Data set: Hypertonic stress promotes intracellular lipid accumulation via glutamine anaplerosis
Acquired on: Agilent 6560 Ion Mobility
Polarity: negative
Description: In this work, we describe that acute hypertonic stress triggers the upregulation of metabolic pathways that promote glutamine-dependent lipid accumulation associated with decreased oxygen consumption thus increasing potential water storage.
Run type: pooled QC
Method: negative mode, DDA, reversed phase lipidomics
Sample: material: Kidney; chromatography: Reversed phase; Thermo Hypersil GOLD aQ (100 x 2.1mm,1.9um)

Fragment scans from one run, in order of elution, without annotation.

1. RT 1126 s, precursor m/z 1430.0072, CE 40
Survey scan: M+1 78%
1430.0020:100 281.2486:24 673.4758:23 699.5043:16 397.9788:11 218.9853:11 918.5374:10 757.5975:9 420.0053:9 416.2280:8

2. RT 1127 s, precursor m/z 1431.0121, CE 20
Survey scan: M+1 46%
1431.0129:100 346.9845:9 925.0709:9 481.6902:6 735.6080:5 459.0926:5 1072.2625:5 704.9705:5 984.8412:3 797.9974:3

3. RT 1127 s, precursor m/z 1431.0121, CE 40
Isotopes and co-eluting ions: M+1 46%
1431.0101:100 1009.0388:17 281.2498:16 391.2240:15 700.5038:14 673.4824:13 674.4881:13 255.2361:11 735.0410:11 672.4734:11

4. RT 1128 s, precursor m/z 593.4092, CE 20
390.9866:100 190.9935:68 270.9786:66 446.9655:66 428.9823:64 226.9901:58 164.9973:58 344.9889:57 489.0505:53 547.4086:47

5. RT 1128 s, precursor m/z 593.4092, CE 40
547.3987:100 256.0032:91 339.0065:72 112.9839:71 312.9925:67 127.0746:60 126.9947:54 226.9641:50 371.0255:47 422.3446:47

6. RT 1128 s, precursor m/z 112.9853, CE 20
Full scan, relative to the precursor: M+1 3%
102.3271:100

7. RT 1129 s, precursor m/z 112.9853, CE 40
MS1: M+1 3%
111.7339:100

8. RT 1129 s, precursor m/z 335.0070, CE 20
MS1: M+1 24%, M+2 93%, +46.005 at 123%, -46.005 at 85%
266.9919:100 210.9769:85 206.9836:78 228.9901:49 274.9931:45 190.9917:38 132.9915:33 314.9745:30 234.9836:23 294.9796:21

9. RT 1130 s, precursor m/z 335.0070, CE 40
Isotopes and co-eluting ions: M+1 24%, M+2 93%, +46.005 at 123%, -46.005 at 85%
140.9909:100 178.9911:84 136.9975:77 234.9953:71 116.9965:71 128.9941:37 177.0113:37 166.9907:33 168.9939:30 211.0373:28

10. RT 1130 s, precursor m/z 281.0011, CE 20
260.9922:100 172.9836:93 174.0134:87 148.9999:49 216.9827:25 268.7042:23 205.0048:16 160.0803:12 240.1385:8 248.8915:7

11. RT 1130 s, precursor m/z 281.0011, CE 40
240.9909:100 190.9992:100 232.0315:98 116.9958:97 135.0047:93 220.2773:27 200.0994:14 151.0744:13 203.1370:12 111.1213:10

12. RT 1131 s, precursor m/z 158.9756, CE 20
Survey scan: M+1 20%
129.8921:100 146.0908:90 123.8694:89 145.0295:78 115.0027:72 120.0454:56 102.0248:50 152.8831:50 134.0861:46 153.1712:44

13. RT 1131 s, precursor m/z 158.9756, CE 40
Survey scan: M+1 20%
112.0799:100 120.8926:47 149.8462:39 107.8870:32 138.9933:32 140.9843:27 114.0243:21 140.0220:20 123.9243:15 122.0152:15

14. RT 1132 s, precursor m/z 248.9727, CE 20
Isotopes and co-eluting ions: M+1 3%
248.9749:100 116.9918:47 141.9664:3 218.2386:1

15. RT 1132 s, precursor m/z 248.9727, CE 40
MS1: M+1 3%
147.1390:100 146.1790:83 235.2235:36 218.7731:25

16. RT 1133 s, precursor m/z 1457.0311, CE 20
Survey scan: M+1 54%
1457.0323:100 417.2400:7 317.0055:6 1255.0321:4 1349.8369:3 1331.0579:3 1258.2899:3 635.0168:3 1037.1379:3 700.5074:3

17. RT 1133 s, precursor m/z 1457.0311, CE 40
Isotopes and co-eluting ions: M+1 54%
1457.0352:100 699.5016:39 700.4857:16 417.2247:9 756.5301:8 435.2514:8 470.9033:7 699.6445:6 152.9879:6 281.2434:6

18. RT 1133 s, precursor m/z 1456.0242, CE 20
1456.0226:100 281.2469:6 883.0232:5 662.5833:4 1195.0619:3 755.5015:3 1441.7302:3 1436.3579:2 797.6804:2 518.2816:2

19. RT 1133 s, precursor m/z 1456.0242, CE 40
1456.0234:100 699.4962:27 417.2427:19 281.2450:10 700.5029:10 835.4873:8 518.9971:5 418.2404:5 1436.1589:5 1437.0807:4

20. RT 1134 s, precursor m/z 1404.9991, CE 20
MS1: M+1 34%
1404.9988:100 595.7233:8 255.2273:7 1301.3680:7 796.9802:5 391.2324:4 1325.1100:4 673.4762:3 329.0536:3 1387.5988:3

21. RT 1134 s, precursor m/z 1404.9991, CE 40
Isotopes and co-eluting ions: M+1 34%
1404.9944:100 674.4851:21 673.4753:19 281.2498:19 409.2380:16 930.0993:15 810.4863:13 198.9820:12 392.2320:12 391.2265:10

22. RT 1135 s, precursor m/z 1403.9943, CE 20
1403.9930:100 711.0496:6 391.2314:6 144.9923:6 673.4745:5 1245.0739:3 726.0411:3 1226.0774:3 1386.0179:3 720.0899:3

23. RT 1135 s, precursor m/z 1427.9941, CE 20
1427.9927:100 954.1876:8 403.0158:8 796.0817:7 389.2174:6 1173.2021:5 1206.0121:4 708.3906:4 727.4865:3 1111.0162:3

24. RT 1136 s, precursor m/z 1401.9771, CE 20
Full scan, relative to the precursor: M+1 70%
1401.9750:100 1346.3698:6 1397.6917:6 1385.0520:6 319.0301:5 1303.9651:5 1284.1222:5 1383.0636:4 915.9031:4 1354.3248:4

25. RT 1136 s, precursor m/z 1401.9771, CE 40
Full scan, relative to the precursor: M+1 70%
1401.9741:100 673.4809:19 391.2228:16 393.1516:15 442.0165:15 255.2305:13 299.0051:12 415.1582:11 780.5099:11 393.0138:10

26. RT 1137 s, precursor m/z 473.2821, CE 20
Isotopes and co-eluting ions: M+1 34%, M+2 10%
473.2823:100 194.0073:12 433.0713:9 139.0005:9 401.9837:8 368.9927:8 285.2431:7 262.0015:7 392.9928:7 453.0198:6

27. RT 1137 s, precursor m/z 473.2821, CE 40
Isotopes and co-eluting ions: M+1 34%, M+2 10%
473.2807:100 205.1605:27 457.2474:22 443.2320:20 269.0026:17 267.1110:17 244.9850:14 278.9861:12 181.0478:12 235.0069:11

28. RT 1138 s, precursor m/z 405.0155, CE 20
254.9840:100 240.9910:71 364.9834:65 281.0004:62 274.9894:57 170.9857:54 146.9794:52 278.9858:51 284.9749:44 273.1398:43

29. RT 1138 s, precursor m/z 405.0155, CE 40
210.9988:100 207.0127:94 256.9882:77 304.9873:62 260.9902:60 324.9850:57 228.9795:57 236.9923:51 112.8839:45 240.9637:32

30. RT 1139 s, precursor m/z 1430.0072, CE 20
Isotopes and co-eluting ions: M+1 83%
1430.0067:100 347.1342:8 1305.0109:5 215.0954:4 835.4831:4 699.4899:3 700.4933:3 1026.2130:2 1427.5790:1 1280.3849:1

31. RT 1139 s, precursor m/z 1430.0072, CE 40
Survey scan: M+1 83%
1430.0081:100 673.4811:14 281.2474:11 809.4708:9 418.2365:8 1228.0632:8 673.4225:7 746.6609:6 406.9772:6 672.4601:6

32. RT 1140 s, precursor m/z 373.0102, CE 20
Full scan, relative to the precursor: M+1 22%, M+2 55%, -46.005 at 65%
266.9868:100 248.9929:62 198.9962:60 228.9795:59 145.0079:52 161.9964:49 109.0647:36 139.0747:35 226.9949:30 228.0677:27

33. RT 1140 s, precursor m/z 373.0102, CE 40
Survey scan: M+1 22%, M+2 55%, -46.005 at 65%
142.9908:100 130.1070:96 178.9861:84 111.0774:82 214.9933:77 177.0119:71 209.1124:36 141.0722:24 224.9933:24 353.1382:13

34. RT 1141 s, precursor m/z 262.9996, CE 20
195.0590:100 166.9915:59 223.0002:52 114.9932:48 138.9974:37 156.9898:30 246.8329:18 103.1235:11 100.0886:10 200.2187:9

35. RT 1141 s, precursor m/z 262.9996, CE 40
152.9958:100 242.9775:61 166.9949:39 111.0008:13 137.1335:7 122.9040:6 187.1506:5 147.9075:5 243.0455:5 103.8626:4

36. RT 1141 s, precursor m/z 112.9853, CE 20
102.0527:100

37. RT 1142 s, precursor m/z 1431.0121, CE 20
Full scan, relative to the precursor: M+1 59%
1431.0122:100 286.9029:6 1331.8533:5 485.0235:4 1409.0081:4 366.9975:3 596.0577:3 516.9955:3 1073.9686:3 730.4904:3

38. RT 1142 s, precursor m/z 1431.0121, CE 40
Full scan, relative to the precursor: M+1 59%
1431.0094:100 673.4841:13 254.2196:11 672.4651:8 699.4957:7 701.5033:6 671.4736:6 670.9967:6 305.0009:6 255.2295:5

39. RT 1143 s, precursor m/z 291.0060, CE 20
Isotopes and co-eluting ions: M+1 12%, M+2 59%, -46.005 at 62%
250.9761:100 226.9920:76 230.9910:73 166.9884:56 106.9932:51 243.0084:47 222.9968:40 117.1152:17 202.9935:15 167.9429:12

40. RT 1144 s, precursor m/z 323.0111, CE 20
178.9875:100 169.0085:78 282.9961:64 264.9873:56 307.1652:55 235.0220:38 198.9965:35 228.9912:33 219.0033:31 302.9863:27

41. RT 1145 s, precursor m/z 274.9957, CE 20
140.9974:100 135.0818:89 208.2529:29 124.9203:29 141.0132:23 178.9908:21 128.0129:21 205.8266:17 267.3317:15 204.9298:13

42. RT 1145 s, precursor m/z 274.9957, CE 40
140.9946:100 272.1310:71 180.8655:11 261.9538:6 190.8946:5 124.0514:4 103.9583:4 200.8640:4 264.2201:4 164.9467:4

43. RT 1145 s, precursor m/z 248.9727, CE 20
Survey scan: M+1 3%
248.9704:100 106.0030:2 190.8418:1

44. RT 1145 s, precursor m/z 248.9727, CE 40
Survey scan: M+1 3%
142.0057:100 234.8664:96 104.9889:83 148.9441:37 240.2086:31 102.9999:26 184.2288:22

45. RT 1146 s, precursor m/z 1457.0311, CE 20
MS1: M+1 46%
1457.0265:100 100.0035:6 256.9978:6 1125.0953:5 1417.0330:5 445.0148:5 306.2488:5 1353.0453:4 1096.3384:4 1375.3494:4

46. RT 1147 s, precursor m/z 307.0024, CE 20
105.9217:100 183.0021:76 206.9844:69 128.9924:68 246.9918:53 227.0056:52 202.9939:45 288.9927:31 167.1384:31 290.8734:21

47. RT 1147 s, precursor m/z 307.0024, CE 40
216.9872:100 143.0268:85 179.0054:79 109.8422:16 196.0349:16 289.0381:14 274.2600:12 110.9747:12 289.7234:10 215.0608:9

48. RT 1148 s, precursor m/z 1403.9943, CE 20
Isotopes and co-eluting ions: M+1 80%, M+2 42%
1403.9897:100 1128.5155:6 1224.0211:4 673.4657:4 1297.2120:3 1255.0734:2 582.3795:2 790.0585:2 492.6700:2 624.0265:1

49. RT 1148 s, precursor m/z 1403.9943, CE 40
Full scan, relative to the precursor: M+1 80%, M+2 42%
1403.9913:100 673.4810:49 255.2326:17 409.2424:12 877.0281:11 729.5063:7 1120.9749:7 674.4774:6 417.2404:6 809.4596:6

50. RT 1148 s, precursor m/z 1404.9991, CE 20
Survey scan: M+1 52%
1404.9963:100 864.0237:5 1344.5813:5 1291.2295:3 673.4668:3 1219.1152:3 248.9685:3 1388.0925:2 979.9175:2 1347.0283:2

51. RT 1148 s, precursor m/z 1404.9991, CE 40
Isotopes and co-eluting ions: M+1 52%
1404.9974:100 281.2442:18 674.4850:16 391.2242:13 499.8937:10 305.9985:10 312.1647:10 673.4796:10 1127.5591:8 432.9931:8

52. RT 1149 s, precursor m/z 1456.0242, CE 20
1456.0232:100 495.0321:9 113.0575:6 1397.1097:5 804.0762:4 923.0414:4 669.0534:4 498.0294:4 281.2481:4 1437.1184:4

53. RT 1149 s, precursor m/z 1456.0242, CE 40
1456.0228:100 699.4971:33 805.0296:11 286.0028:10 313.1599:9 265.1033:8 693.0063:8 435.2423:7 281.2471:6 1309.0209:6

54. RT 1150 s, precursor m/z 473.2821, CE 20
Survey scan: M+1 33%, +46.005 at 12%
473.2815:100 187.0929:13 314.9068:13 347.7059:13 358.9730:11 329.0213:10 328.9846:9 170.9896:9 329.1245:8 278.1602:7

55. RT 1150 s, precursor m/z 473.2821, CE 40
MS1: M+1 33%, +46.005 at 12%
205.1589:100 473.2822:77 118.9931:48 328.9801:46 226.9924:40 255.0012:36 392.9779:34 214.0171:30 332.9734:29 278.9882:29

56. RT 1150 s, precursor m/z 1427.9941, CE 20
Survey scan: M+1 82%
1427.9883:100 215.8783:11 1360.0406:10 1223.9929:9 1329.1006:9 252.9710:7 1410.0374:7 1409.4060:6 1204.0204:5 699.5030:5

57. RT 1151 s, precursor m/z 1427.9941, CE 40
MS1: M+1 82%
1427.9910:100 671.4616:16 778.1211:13 1285.5645:11 152.9919:10 1071.0779:9 362.9678:9 260.9947:8 798.0335:7 894.0450:7

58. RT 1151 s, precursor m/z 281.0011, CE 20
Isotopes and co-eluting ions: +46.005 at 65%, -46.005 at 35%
240.9876:100 137.0380:73 128.9945:61 154.9969:57 144.9886:41 193.9914:40 205.0435:39 271.1210:25 101.9491:21 169.8315:13

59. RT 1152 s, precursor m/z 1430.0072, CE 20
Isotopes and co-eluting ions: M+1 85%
1430.0049:100 1054.0890:5 1065.0580:5 1272.0405:4 410.9834:4 926.0553:3 654.5377:3 393.1491:3 1317.0746:3 1332.0009:3

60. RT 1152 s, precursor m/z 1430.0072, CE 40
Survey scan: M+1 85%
1430.0068:100 673.4824:24 701.0098:20 417.2378:20 884.2377:19 699.4983:16 281.2464:15 189.0132:14 437.2716:13 152.9988:12

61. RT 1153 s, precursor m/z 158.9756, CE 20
115.0721:100 126.1434:14 132.8489:12 130.1736:11 112.0394:11 143.8220:11 144.0222:8 106.9393:8 152.8057:8 111.8628:7

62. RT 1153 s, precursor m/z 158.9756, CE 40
105.8921:100 117.0429:89 142.9696:84 120.9079:78 140.8357:68 119.8419:67 127.9909:59 133.9746:57 115.9068:56

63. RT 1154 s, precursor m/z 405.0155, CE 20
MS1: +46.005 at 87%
280.9984:100 260.9936:61 265.0392:43 345.0199:36 130.9856:35 364.9807:33 328.9817:33 211.9828:28 128.0766:24 216.9875:24

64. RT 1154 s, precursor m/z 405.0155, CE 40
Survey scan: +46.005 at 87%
240.9866:100 192.9920:90 140.9955:87 296.9933:63 285.0051:52 165.0138:45 273.0125:42 284.9816:37 206.0383:35 111.0069:33

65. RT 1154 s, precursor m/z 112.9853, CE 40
111.1139:100

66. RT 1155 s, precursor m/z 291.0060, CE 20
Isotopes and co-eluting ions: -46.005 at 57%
166.9897:100 187.0003:35 268.8973:16 105.8669:16 223.2598:16 187.0189:11 287.1911:11 212.8888:10 142.0886:10 125.0758:8

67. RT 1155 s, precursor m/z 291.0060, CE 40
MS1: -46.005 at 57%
204.0889:100 144.9876:60 182.0270:17 145.0044:14 194.8878:9 248.2880:9 125.8351:7 136.8213:7 127.1450:6 271.1482:6

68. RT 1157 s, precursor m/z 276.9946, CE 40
104.9904:100 108.9881:85 140.9943:69 178.9866:56 103.0070:16 205.7967:13 135.8673:9 224.8780:8 234.9787:8 173.9888:8

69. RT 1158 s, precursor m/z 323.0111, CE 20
198.9992:100 159.0638:80 260.0090:71 178.9959:68 281.0295:63 283.0390:55 302.9664:46 279.2363:45 234.9985:44 282.9793:42

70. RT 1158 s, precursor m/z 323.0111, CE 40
271.1213:100 176.9921:89 149.0091:63 110.9847:38 116.9961:14 279.0191:10 214.2610:9 237.8275:9 153.0207:7 264.1749:6

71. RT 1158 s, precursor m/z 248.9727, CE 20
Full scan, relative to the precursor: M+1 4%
248.9701:100 205.0101:6 149.8371:1 147.0179:1 134.9166:1 188.0662:1

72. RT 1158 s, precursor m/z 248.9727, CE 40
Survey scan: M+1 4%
206.7804:100 231.8338:59 188.1950:49

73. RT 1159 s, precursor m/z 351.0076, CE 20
330.9827:100 178.9857:57 187.0152:54 246.9988:48 199.0013:33 144.9883:32 203.0085:32 262.9899:31 208.9810:14 200.9675:9

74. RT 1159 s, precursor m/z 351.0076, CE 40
178.9919:100 140.9964:92 156.9909:65 195.0047:58 164.9910:56 152.9922:52 290.9942:40 113.0019:23 116.9948:15 223.9769:11

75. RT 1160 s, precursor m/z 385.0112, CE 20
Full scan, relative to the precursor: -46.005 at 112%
231.0006:100 260.9985:81 281.0038:69 257.0361:66 233.0186:58 151.9902:42 278.9900:42 228.9834:42 304.9947:41 246.0137:38

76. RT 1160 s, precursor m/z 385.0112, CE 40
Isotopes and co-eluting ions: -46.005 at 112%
116.9919:100 210.9974:73 240.9906:41 154.9923:35 120.9921:28 202.9935:17 261.2623:9 343.0390:8 291.2056:7 130.9641:6

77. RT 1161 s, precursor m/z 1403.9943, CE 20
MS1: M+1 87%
1403.9923:100 630.9862:9 895.0010:5 997.0090:4 1364.1384:4 1358.2938:4 391.2274:4 727.0068:4 1385.0936:4 614.4575:4

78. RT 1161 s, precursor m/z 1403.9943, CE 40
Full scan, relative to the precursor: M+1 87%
1403.9938:100 673.4810:12 281.2438:7 1249.4988:6 729.5013:6 674.4942:5 417.2442:5 152.9908:5 672.4736:5 324.1465:4

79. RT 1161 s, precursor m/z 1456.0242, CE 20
1456.0237:100 459.0266:9 1438.0007:9 168.7925:6 1155.8286:6 1074.0605:6 1438.9517:5 693.7475:5 919.0553:5 1142.9739:5

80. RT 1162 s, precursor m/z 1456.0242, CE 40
1456.0226:100 934.0273:16 333.0349:13 517.0228:12 510.9573:11 1088.1583:11 699.4898:10 699.5090:9 126.9971:9 281.2438:9

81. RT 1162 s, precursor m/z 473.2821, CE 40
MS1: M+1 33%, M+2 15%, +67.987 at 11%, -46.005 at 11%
473.2826:100 457.2489:66 205.1596:41 252.9906:39 238.9894:38 328.9788:32 320.9971:30 143.0727:29 240.0367:29 121.0094:28

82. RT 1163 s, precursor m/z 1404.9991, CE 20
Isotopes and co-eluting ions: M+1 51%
1404.9950:100 1125.0598:7 902.8606:6 1201.0314:5 112.9827:4 282.2511:4 465.0191:4 1385.1536:4 606.9965:4 864.3664:3

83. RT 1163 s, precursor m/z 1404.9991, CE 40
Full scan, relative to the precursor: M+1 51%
1404.9960:100 673.4818:23 674.4805:17 281.2510:13 667.3674:11 391.2224:10 255.2292:9 973.9660:6 485.0105:6 920.9111:6

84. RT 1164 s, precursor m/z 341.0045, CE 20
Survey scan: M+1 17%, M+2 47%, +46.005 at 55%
337.1283:100 240.9814:76 213.0122:60 108.9903:46 186.0041:45 297.2403:44 302.9817:34 187.8001:24 323.2676:22 113.0575:19

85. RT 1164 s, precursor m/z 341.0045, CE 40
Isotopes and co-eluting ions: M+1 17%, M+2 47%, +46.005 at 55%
192.9910:100 228.9843:83 232.9771:71 135.0040:69 240.9942:58 199.0067:49 305.2729:44 203.0280:27 131.8535:25 314.2301:11

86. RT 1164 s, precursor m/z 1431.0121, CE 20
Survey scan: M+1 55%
1431.0089:100 736.9622:10 673.4783:8 281.2481:6 487.0838:6 1160.0786:6 645.0314:5 242.9804:5 1391.1046:5 1371.0126:5

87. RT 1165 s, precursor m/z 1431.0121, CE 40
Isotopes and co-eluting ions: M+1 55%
1431.0114:100 152.9977:20 726.9495:16 282.2540:15 700.4996:13 918.5487:11 317.0966:11 511.0379:10 673.4748:9 897.0227:8

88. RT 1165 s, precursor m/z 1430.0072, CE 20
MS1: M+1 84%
1430.0085:100 1295.0863:7 699.5047:6 357.0177:6 119.0371:6 565.0112:6 507.0004:5 672.4471:4 1350.0962:4 1186.9949:3

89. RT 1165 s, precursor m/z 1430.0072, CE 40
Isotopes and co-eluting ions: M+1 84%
1430.0027:100 673.4835:19 152.9940:18 701.4955:14 391.2244:11 697.4755:11 281.2475:11 417.2322:11 1059.0276:11 772.9840:10

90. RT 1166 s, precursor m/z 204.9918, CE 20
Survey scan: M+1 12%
128.9945:100 116.9911:35 171.1011:20 164.8530:13 153.1060:13 133.9974:11 139.1568:9 141.1288:9 172.9813:8 107.0580:8

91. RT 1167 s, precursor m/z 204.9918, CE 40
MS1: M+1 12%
128.9938:100 139.0057:61 166.0022:39 183.8185:19 144.9374:16 176.8021:16 139.0261:13 178.1545:13 163.8768:12 147.0954:12

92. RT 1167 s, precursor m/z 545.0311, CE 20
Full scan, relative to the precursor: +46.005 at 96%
380.9772:100 360.9902:95 378.9948:89 306.9832:88 289.0101:79 145.0858:79 350.9748:77 327.9958:74 181.0900:62 317.9911:60

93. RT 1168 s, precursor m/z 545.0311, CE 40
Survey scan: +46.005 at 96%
424.9869:100 178.9951:72 300.9872:59 360.9923:57 313.0263:55 435.9520:53 477.9018:48 277.0109:46 125.0184:42 358.9914:41

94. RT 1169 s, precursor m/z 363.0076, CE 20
266.9859:100 302.9933:88 262.9891:73 282.9791:59 322.9801:50 279.0117:44 191.0114:42 282.9998:34 154.0377:24 199.1850:17

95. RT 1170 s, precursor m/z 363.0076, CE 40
169.9981:100 166.9965:82 190.9919:69 108.9896:66 205.0233:25 271.1654:22 295.0031:13 181.0058:10 217.1614:8 328.3002:8

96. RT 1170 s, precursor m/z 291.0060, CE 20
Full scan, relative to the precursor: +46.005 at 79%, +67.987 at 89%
186.9981:100 191.2135:84 270.9979:78 204.9943:66 163.0014:51 154.9909:35 250.9950:25 223.0006:19 228.0538:18 287.9973:12

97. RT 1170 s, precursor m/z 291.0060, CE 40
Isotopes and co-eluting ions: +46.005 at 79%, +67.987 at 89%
132.9899:100 116.9937:96 104.9940:39 181.1041:7 146.8745:6 251.1504:6 109.9078:5 166.1142:5 178.2297:5 271.7220:5

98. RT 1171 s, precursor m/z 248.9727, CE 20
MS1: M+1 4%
248.9737:100 181.1931:5 186.8429:3 220.8607:1 158.0808:1 115.9779:1 154.9015:1 225.9167:1

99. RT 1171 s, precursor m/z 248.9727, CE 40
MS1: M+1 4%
145.1598:100 159.2025:68 191.9818:32 240.1008:15 160.0320:6 230.2063:4 236.0026:4

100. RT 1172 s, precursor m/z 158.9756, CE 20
110.0063:100 142.0347:53 114.9801:48 142.9209:32
